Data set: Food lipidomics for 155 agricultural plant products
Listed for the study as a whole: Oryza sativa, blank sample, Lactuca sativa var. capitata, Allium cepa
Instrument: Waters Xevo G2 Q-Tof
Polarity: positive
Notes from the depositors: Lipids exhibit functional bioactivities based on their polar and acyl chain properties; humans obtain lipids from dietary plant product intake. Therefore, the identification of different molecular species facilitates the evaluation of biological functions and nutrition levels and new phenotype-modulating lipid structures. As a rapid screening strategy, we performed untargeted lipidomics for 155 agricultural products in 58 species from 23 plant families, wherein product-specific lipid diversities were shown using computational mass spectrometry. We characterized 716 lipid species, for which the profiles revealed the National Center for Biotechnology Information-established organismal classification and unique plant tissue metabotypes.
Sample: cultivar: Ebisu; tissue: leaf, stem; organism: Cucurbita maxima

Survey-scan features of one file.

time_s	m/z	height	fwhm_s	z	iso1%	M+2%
192	776.506	3.6e2	9	-	-	-
193	142.027	1.2e3	6	-	-	-
193	824.572	1.0e3	10	-	-	-
193	816.537	8.9e2	13	-	-	-
193	783.507	8.5e2	11	-	-	-
193	818.572	5.4e2	13	-	-	-
195	782.523	1.3e3	11	-	-	-
195	392.771	9.9e2	12	-	-	-
195	433.792	5.8e2	14	-	-	-
195	414.295	4.2e2	8	-	-	-
195	748.485	3.9e2	8	-	-	-
195	847.586	3.5e2	8	-	-	-
195	441.803	3.2e2	11	-	-	-
197	181.118	9.1e2	10	-	-	-
197	804.536	7.2e2	8	-	-	-
197	714.530	6.0e2	12	-	-	-
197	425.805	5.3e2	8	-	-	-
197	760.497	4.0e2	8	-	-	-
197	774.495	3.3e2	11	-	-	-
198	730.542	1.6e3	4	-	-	-
198	167.037	9.5e2	23	-	-	-
198	833.531	9.5e2	13	-	-	-
198	720.479	5.2e2	10	-	-	-
198	796.560	4.3e2	10	-	-	-
198	772.548	1.4e3	15	-	-	-
198	1092.784	9.2e2	8	-	-	-
198	181.127	6.0e2	11	-	-	-
198	852.589	5.9e2	12	-	-	-
199	818.544	1.6e3	6	-	-	-
199	772.528	1.4e3	7	-	-	-
199	794.528	1.1e3	14	-	-	-
199	774.555	1.0e3	11	-	-	-
199	811.572	9.2e2	3	-	-	-
199	840.553	9.0e2	8	-	-	-
199	783.555	4.6e2	18	-	-	-
199	778.533	3.7e2	13	-	-	-
201	808.525	1.3e3	11	-	-	-
201	840.520	1.1e3	7	1	48	-
201	756.544	8.1e2	9	-	-	-
201	190.960	7.0e2	39	-	-	-
201	800.572	3.1e2	8	-	-	-
203	789.528	1.4e3	10	-	-	-
203	798.562	6.5e2	10	-	-	-
203	170.131	6.2e2	13	-	-	-
203	257.220	4.4e2	9	-	-	-
205	1310.743	8.1e2	15	-	-	-
205	188.961	8.1e2	11	-	-	-
205	1311.149	7.9e2	10	-	-	-
205	933.548	3.8e2	12	-	-	-
206	334.258	9.8e2	7	-	-	-
206	688.504	4.3e2	24	-	-	-
206	323.278	4.0e2	7	-	-	-
208	583.400	4.4e2	7	-	-	-
210	703.503	1.1e3	11	-	-	-
210	392.777	1.0e3	14	-	-	-
212	854.623	1.2e3	9	-	-	-
217	1470.986	6.6e2	9	-	-	-
229	1461.998	1.4e3	19	1	114	-
232	1475.028	7.3e2	19	-	-	-
234	850.584	8.9e2	20	-	-	-
236	773.518	7.0e2	15	-	-	-
236	761.508	5.1e2	15	-	-	-
238	757.328	1.4e3	11	-	-	-
238	909.634	7.9e2	13	-	-	-
240	1517.084	1.5e3	13	-	-	-
240	1531.085	1.2e3	17	-	-	-
242	840.620	1.7e3	13	-	-	-
249	1540.134	1.0e3	19	-	-	-
251	1519.081	1.4e3	13	-	-	-
251	1421.056	1.3e3	10	-	-	-
251	758.789	9.9e2	10	-	-	-
253	392.770	1.7e3	15	-	-	-
253	759.407	1.6e3	6	-	-	-
253	760.484	1.3e3	19	-	-	-
253	759.864	6.9e2	17	-	-	-
255	1447.064	1.6e3	8	1	89	-
255	707.536	1.6e3	13	-	-	-
255	965.620	1.6e3	9	-	-	-
255	888.631	8.0e2	9	-	-	-
255	555.507	4.6e2	12	-	-	-
257	1503.118	1.0e3	9	-	-	-
257	689.486	9.1e2	24	-	-	-
257	147.932	8.9e2	40	-	-	-
259	413.796	1.3e3	12	-	-	-
259	710.469	6.3e2	23	-	-	-
259	1494.072	6.3e2	9	-	-	-
259	671.454	5.8e2	9	-	-	-
259	1512.090	3.4e2	9	-	-	-
261	827.580	1.1e3	18	1	48	-
261	190.958	6.9e2	64	-	-	-
264	842.658	1.6e3	18	-	-	-
264	903.557	1.2e3	6	-	-	-
264	995.646	6.3e2	8	-	-	-
266	814.567	6.5e2	20	-	-	-
267	570.434	1.3e3	15	-	-	-
269	907.679	1.6e3	12	-	-	-
271	869.636	8.7e2	13	-	-	-
271	826.582	7.5e2	11	-	-	-
273	558.492	6.4e2	6	-	-	-
273	968.590	4.9e2	13	-	-	-
